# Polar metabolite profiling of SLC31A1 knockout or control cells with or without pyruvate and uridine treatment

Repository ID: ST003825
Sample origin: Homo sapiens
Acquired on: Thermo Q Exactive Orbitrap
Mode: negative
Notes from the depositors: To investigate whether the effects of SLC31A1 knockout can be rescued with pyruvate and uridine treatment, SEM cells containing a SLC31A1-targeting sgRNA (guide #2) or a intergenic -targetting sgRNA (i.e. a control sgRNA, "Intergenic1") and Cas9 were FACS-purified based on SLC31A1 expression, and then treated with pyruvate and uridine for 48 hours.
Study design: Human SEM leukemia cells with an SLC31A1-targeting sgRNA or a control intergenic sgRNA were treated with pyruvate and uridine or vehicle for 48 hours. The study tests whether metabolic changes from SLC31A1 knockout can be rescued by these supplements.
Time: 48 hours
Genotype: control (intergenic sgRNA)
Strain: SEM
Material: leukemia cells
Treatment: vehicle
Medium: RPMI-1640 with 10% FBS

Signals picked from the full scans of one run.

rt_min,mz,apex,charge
8.26,281.471,9.3e4,-
8.26,369.013,8.6e4,-
8.26,363.075,8.1e4,-
8.26,487.096,8.1e4,-
8.28,363.093,1.8e5,1
8.28,257.982,1.5e6,1
8.28,151.004,1.4e6,1
8.28,152.989,5.2e5,-
8.28,264.073,3.1e5,-
8.28,123.009,2.4e5,-
8.28,179.020,2.0e5,-
8.28,263.088,1.9e5,-
8.28,162.041,1.9e5,-
8.28,145.031,1.8e5,-
8.28,350.977,1.7e5,-
8.28,276.987,1.6e5,-
8.28,275.014,1.5e5,-
8.28,183.030,1.5e5,-
8.28,84.009,1.4e5,-
8.28,495.080,1.3e5,-
8.28,185.009,1.2e5,-
8.28,229.986,1.2e5,-
8.28,323.008,1.2e5,-
8.28,307.067,1.2e5,-
8.28,163.080,1.2e5,-
8.28,239.004,1.2e5,-
8.28,225.041,1.1e5,-
8.28,277.038,1.1e5,-
8.28,217.030,1.0e5,-
8.28,362.993,9.9e4,-
8.28,274.000,9.4e4,-
8.28,330.062,9.0e4,-
8.28,354.057,8.3e4,-
8.28,321.028,7.9e4,-
8.31,127.999,2.9e5,-
8.31,108.004,1.8e5,-
8.31,375.075,1.5e5,-
8.31,86.025,1.4e5,-
8.31,88.012,1.3e5,-
8.31,158.993,1.3e5,-
8.31,228.000,1.1e5,-
8.31,356.056,1.0e5,-
8.31,229.959,9.5e4,-
8.31,290.088,7.6e4,-
8.31,403.070,7.5e4,-
8.31,352.071,7.4e4,-
8.33,157.123,2.1e5,-
8.33,361.041,1.3e5,-
8.33,238.065,1.0e5,-
8.36,215.033,1.7e5,-
8.36,303.466,1.7e5,-
8.36,125.007,1.5e5,-
8.36,116.035,1.4e5,-
8.36,173.046,1.2e5,-
8.36,183.000,1.0e5,-
8.38,135.025,5.3e5,-
8.38,201.052,2.9e5,-
8.38,155.035,2.4e5,-
8.38,593.101,1.4e5,1
8.38,198.986,1.0e5,-
8.38,382.985,9.2e4,-
8.38,382.965,9.0e4,-
8.38,292.087,8.9e4,-
8.38,146.024,8.8e4,-
8.38,325.067,7.4e4,-
8.41,231.062,4.0e5,1
8.41,219.176,2.6e5,-
8.41,135.072,2.4e5,-
8.41,72.993,2.4e5,-
8.41,143.035,1.9e5,-
8.41,215.056,1.9e5,-
8.41,397.080,8.7e4,-
8.41,280.984,8.1e4,-
8.41,290.991,8.1e4,-
8.41,269.030,7.7e4,-
8.43,343.034,9.0e4,-
8.43,336.064,9.9e5,-
8.43,371.020,8.2e5,1
8.43,369.085,5.2e5,1
8.43,125.024,4.4e5,-
8.43,383.065,4.2e5,-
8.43,402.014,2.4e5,1
8.43,365.073,1.9e5,-
8.43,411.097,1.9e5,1
8.43,368.089,1.5e5,-
8.43,96.009,1.5e5,-
8.43,293.069,1.4e5,-
8.43,355.034,1.4e5,-
8.43,395.047,1.3e5,-
8.43,144.031,1.3e5,-
8.43,463.110,1.3e5,-
8.43,161.046,1.2e5,-
8.43,170.009,1.2e5,-
8.43,301.057,9.6e4,-
8.43,238.979,9.4e4,-
8.43,101.004,9.0e4,-
8.43,131.024,9.0e4,-
8.43,225.041,7.9e4,-
8.43,233.155,7.6e4,-
8.45,237.062,9.2e5,-
